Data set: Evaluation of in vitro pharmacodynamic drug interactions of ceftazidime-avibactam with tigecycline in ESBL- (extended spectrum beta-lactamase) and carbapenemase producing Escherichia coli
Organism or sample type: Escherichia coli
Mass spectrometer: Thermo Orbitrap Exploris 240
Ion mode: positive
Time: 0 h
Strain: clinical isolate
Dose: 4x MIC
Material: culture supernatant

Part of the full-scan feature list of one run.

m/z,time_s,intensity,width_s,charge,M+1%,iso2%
568.2966,436,1.4e6,8,1,30,-
331.2083,436,1.1e6,5,-,-,-
146.0810,436,7.8e5,10,-,-,-
228.4184,436,7.0e5,12,-,-,-
350.1742,436,6.8e5,7,-,-,-
329.1814,437,7.2e6,6,1,15,-
447.2443,437,6.1e6,6,1,19,-
471.2554,437,3.2e6,7,1,24,-
692.3598,437,2.8e6,5,1,34,-
571.4166,437,2.7e6,8,1,42,-
493.2374,437,1.2e6,7,-,-,-
189.1168,437,9.4e5,13,-,-,-
475.2390,437,9.3e5,6,-,-,-
410.1749,437,7.2e5,13,-,-,-
351.1634,437,7.0e5,7,-,-,-
260.1602,438,1.8e6,6,-,-,-
400.2185,438,1.7e6,7,1,13,-
285.1011,438,9.9e5,14,-,-,-
276.1339,438,7.0e5,5,-,-,-
626.3495,439,3.8e6,6,1,36,-
452.1899,439,3.2e6,6,1,25,7
357.2128,439,1.5e6,15,-,-,-
302.1706,439,1.2e6,22,-,-,-
305.1127,439,1.2e6,6,-,-,-
69.0697,439,1.1e6,6,-,-,-
827.4608,439,9.1e5,4,-,-,-
594.3597,439,9.0e5,6,1,32,-
291.1546,439,8.3e5,6,-,-,-
478.2866,439,6.3e5,6,-,-,-
158.0809,439,6.2e5,11,-,-,-
272.1965,440,5.0e6,6,1,16,-
251.1135,440,2.0e6,7,1,10,-
613.3654,440,1.9e6,6,1,28,-
404.2262,440,1.7e6,6,1,15,-
795.4707,440,1.3e6,5,1,39,-
304.1686,440,1.1e6,6,-,-,-
303.2023,440,9.4e5,9,-,-,-
360.1538,440,9.3e5,7,-,-,-
526.2865,440,8.9e5,4,-,-,-
498.1379,440,7.5e5,6,-,-,-
358.2081,440,7.4e5,7,-,-,-
383.2409,440,7.3e5,7,-,-,-
685.4233,440,6.5e5,5,-,-,-
338.1706,441,5.1e6,6,1,17,-
175.0897,441,1.3e6,5,-,-,-
385.2189,441,1.1e6,6,1,16,-
274.1758,441,7.2e5,11,-,-,-
428.2135,442,3.1e6,6,1,24,-
410.2030,442,2.6e6,4,1,17,-
283.1260,442,2.4e6,7,1,15,-
173.0918,442,1.6e6,5,-,-,-
373.2077,442,1.1e6,6,-,-,-
225.1231,442,1.1e6,9,-,-,-
598.3071,442,8.8e5,5,-,-,-
353.1815,442,6.4e5,10,-,-,-
409.1713,444,4.0e6,12,-,-,-
197.1282,444,3.5e6,7,1,15,-
365.1814,444,1.2e6,6,-,-,-
499.2139,444,8.0e5,5,-,-,-
292.1286,444,7.4e5,5,-,-,-
404.1787,444,3.0e6,6,1,19,-
330.0594,444,2.8e6,5,-,-,-
594.3120,444,1.4e6,5,1,28,-
461.2597,444,9.7e5,6,1,26,-
642.3334,444,9.2e5,5,-,-,-
475.2391,444,9.1e5,6,1,32,-
506.3330,444,7.0e5,6,-,-,-
401.2866,445,2.9e6,5,1,20,-
526.3227,445,2.2e6,13,1,27,-
371.2285,445,2.0e6,5,1,23,-
346.1473,445,1.5e6,11,-,-,-
281.1127,445,1.4e6,5,-,-,-
387.1394,445,1.1e6,5,-,-,-
242.1496,445,1.0e6,5,-,-,-
612.3338,445,9.8e5,22,-,-,-
500.3547,445,8.9e5,6,-,-,-
550.3074,445,7.8e5,7,-,-,-
334.1970,445,6.4e5,6,-,-,-
460.3123,446,5.0e6,5,1,24,-
312.1525,446,3.5e6,5,1,18,-
440.2133,446,2.4e6,5,1,20,-
313.1212,446,1.6e6,7,1,19,-
502.2865,446,1.3e6,4,-,-,-
454.3017,446,9.0e5,21,-,-,-
452.2131,446,7.4e5,7,-,-,-
154.0860,446,6.9e5,38,-,-,-
420.1526,447,4.5e6,11,1,23,7
299.0999,447,2.9e6,5,1,11,-
509.2112,447,2.5e6,4,1,19,-
581.3282,447,2.4e6,4,1,31,-
489.3024,447,1.7e6,4,1,24,-
143.0813,447,1.5e6,8,-,-,-
376.1265,447,1.4e6,5,-,-,-
356.2176,447,8.4e5,6,-,-,-
438.1740,447,7.1e5,5,-,-,-
332.1813,447,6.6e5,10,-,-,-
425.1792,447,6.4e5,4,-,-,-
400.2074,448,4.2e6,6,1,21,4
452.1900,448,2.3e6,6,-,-,-
241.1156,448,1.2e6,5,-,-,-
